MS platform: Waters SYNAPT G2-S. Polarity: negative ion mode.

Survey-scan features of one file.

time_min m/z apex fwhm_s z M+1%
12.53 138.019 5.3e2 60 - -
12.53 209.078 4.3e2 69 - -
12.53 569.826 3.5e2 104 - -
12.53 616.745 2.3e2 40 - -
12.53 278.967 2.1e2 33 - -
12.53 233.970 1.9e2 25 - -
12.61 502.834 4.8e2 48 - -
12.61 135.895 4.5e2 132 - -
12.61 239.065 3.6e2 51 - -
12.61 789.758 3.3e2 20 - -
12.61 742.684 2.4e2 32 - -
12.61 340.198 2.0e2 48 - -
12.61 271.064 1.9e2 32 - -
12.67 626.778 6.0e2 56 - -
12.67 383.184 4.4e2 49 - -
12.67 842.769 3.7e2 25 - -
12.67 376.943 2.1e2 61 - -
12.75 338.863 4.7e2 53 - -
12.75 712.734 3.9e2 36 - -
12.75 307.192 3.4e2 53 - -
12.75 341.001 3.1e2 61 - -
12.75 810.673 2.2e2 56 - -
12.81 157.011 6.9e2 225 - -
12.81 237.943 4.7e2 91 - -
12.81 134.061 4.0e2 53 - -
12.81 244.972 2.4e2 32 - -
12.81 179.053 2.4e2 68 - -
12.81 137.892 2.2e2 28 - -
12.81 224.997 1.9e2 28 - -
12.81 479.074 1.8e2 25 - -
12.87 395.124 6.8e2 45 - -
12.87 314.164 5.1e2 52 - -
12.87 182.921 3.2e2 128 - -
12.87 356.157 2.0e2 25 - -
12.95 324.886 3.9e2 56 - -
12.95 271.061 3.6e2 36 - -
12.95 121.029 3.4e2 56 - -
13.00 321.207 9.2e2 40 - -
13.00 531.095 5.0e2 48 - -
13.00 425.249 4.3e2 33 - -
13.00 151.012 3.7e2 20 - -
13.00 369.121 3.1e2 48 - -
13.00 294.179 3.1e2 40 - -
13.00 606.856 2.6e2 61 - -
13.00 819.012 2.2e2 53 - -
13.08 390.875 7.8e2 175 - -
13.08 250.143 4.0e2 76 - -
13.08 448.820 3.1e2 28 - -
13.08 763.755 2.2e2 25 - -
13.08 256.901 2.2e2 48 - -
13.14 136.891 1.4e3 109 - -
13.14 751.023 3.0e2 35 - -
13.14 683.040 2.6e2 48 - -
13.14 791.753 2.3e2 23 - -
13.22 293.176 1.2e3 101 - -
13.22 129.976 1.1e3 65 - -
13.22 196.946 1.1e3 28 - -
13.22 570.818 9.8e2 15 - -
13.22 183.011 8.4e2 52 - -
13.22 351.216 7.1e2 20 - -
13.22 515.122 7.0e2 52 - -
13.22 848.706 6.6e2 28 - -
13.22 628.777 6.3e2 15 - -
13.22 599.081 5.9e2 15 - -
13.22 822.700 5.5e2 43 - -
13.22 612.801 5.4e2 23 - -
13.22 738.735 5.0e2 28 - -
13.22 796.696 5.0e2 43 - -
13.22 333.921 4.9e2 15 - -
13.22 558.792 4.6e2 76 - -
13.22 180.922 4.5e2 37 - -
13.22 832.725 4.2e2 28 - -
13.22 333.935 3.8e2 15 - -
13.22 644.750 3.8e2 56 - -
13.22 836.745 3.8e2 15 - -
13.22 353.210 3.7e2 64 - -
13.22 266.932 3.5e2 60 - -
13.22 836.677 3.1e2 32 - -
13.22 735.050 3.1e2 40 - -
13.22 670.753 3.1e2 25 - -
13.22 782.719 1.6e2 40 - -
13.28 762.750 1.5e3 12 - -
13.28 736.738 1.3e3 28 - -
13.28 584.794 1.2e3 56 - -
13.28 458.860 1.0e3 20 - -
13.28 626.779 1.0e3 20 - -
13.28 470.889 9.5e2 20 - -
13.28 542.819 9.4e2 28 - -
13.28 486.861 9.2e2 15 - -
13.28 334.917 8.8e2 15 - -
13.28 820.699 8.4e2 15 - -
13.28 637.812 7.7e2 15 - -
13.28 254.903 7.2e2 60 - -
13.28 806.773 6.9e2 20 - -
13.28 553.851 6.5e2 15 - -
13.28 794.694 6.0e2 15 - -
13.28 125.929 4.2e2 15 - -
13.28 265.948 4.1e2 60 - -
13.28 560.790 4.1e2 28 - -
13.28 752.711 4.1e2 20 - -
